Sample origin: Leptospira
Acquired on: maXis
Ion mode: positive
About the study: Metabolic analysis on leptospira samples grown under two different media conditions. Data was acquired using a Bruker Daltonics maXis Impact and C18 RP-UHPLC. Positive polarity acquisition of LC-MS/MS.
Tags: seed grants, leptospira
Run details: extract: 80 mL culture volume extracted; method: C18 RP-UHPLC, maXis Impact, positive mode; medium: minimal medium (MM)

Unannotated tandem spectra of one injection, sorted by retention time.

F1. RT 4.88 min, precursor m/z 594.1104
peak_mz	Relative intensity
221.135	12
177.110	60
166.088	13
144.076	17
133.084	100
124.079	23
102.066	19
89.058	83
87.042	22
80.053	12

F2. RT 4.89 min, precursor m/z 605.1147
peak_mz	Relative intensity
221.134	12
177.109	47
166.087	16
155.068	10
144.076	19
133.083	100
124.079	16
102.066	18
89.058	63
87.043	17

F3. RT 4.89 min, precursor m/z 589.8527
peak_mz	Relative intensity
177.109	43
155.068	12
146.091	11
133.084	100
124.078	19
122.062	11
102.066	25
89.058	57
87.043	15
80.053	11

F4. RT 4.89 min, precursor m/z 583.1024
peak_mz	Relative intensity
221.134	9
177.109	45
166.089	10
144.075	13
133.084	100
131.067	9
124.078	22
102.066	26
89.058	67
87.042	15

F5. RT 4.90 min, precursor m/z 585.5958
peak_mz	Relative intensity
221.134	15
177.109	47
155.097	16
146.091	17
144.074	13
133.083	100
124.079	21
102.066	27
89.058	75
87.042	17

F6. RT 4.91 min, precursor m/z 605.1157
peak_mz	Relative intensity
177.109	47
146.092	15
144.076	12
133.084	100
124.079	25
111.042	11
102.066	25
89.058	68
87.042	23
73.027	13

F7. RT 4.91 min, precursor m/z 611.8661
peak_mz	Relative intensity
221.133	12
177.109	35
146.091	9
133.083	100
124.079	22
122.062	11
111.042	10
102.066	24
89.058	69
87.042	21

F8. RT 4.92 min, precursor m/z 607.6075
peak_mz	Relative intensity
221.133	11
177.109	45
155.099	10
146.091	12
133.084	100
124.079	31
111.042	18
102.065	23
89.058	70
87.043	11

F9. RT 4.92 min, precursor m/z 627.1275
peak_mz	Relative intensity
177.110	31
155.097	14
146.090	13
133.084	100
124.078	16
122.064	11
102.066	18
89.058	55
87.042	16
80.053	12

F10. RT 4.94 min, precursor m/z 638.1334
peak_mz	Relative intensity
221.139	11
177.108	38
146.093	13
133.083	100
129.101	10
124.080	24
102.064	14
99.041	13
89.058	69
87.042	17

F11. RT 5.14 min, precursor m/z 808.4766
peak_mz	Relative intensity
229.139	24
199.128	12
177.109	40
136.072	15
133.084	100
131.070	10
129.101	16
120.079	12
89.058	65
87.042	21

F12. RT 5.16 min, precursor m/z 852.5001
peak_mz	Relative intensity
221.135	11
177.110	47
175.094	11
155.096	10
133.084	100
129.100	8
124.078	9
102.066	8
89.058	56
87.043	12
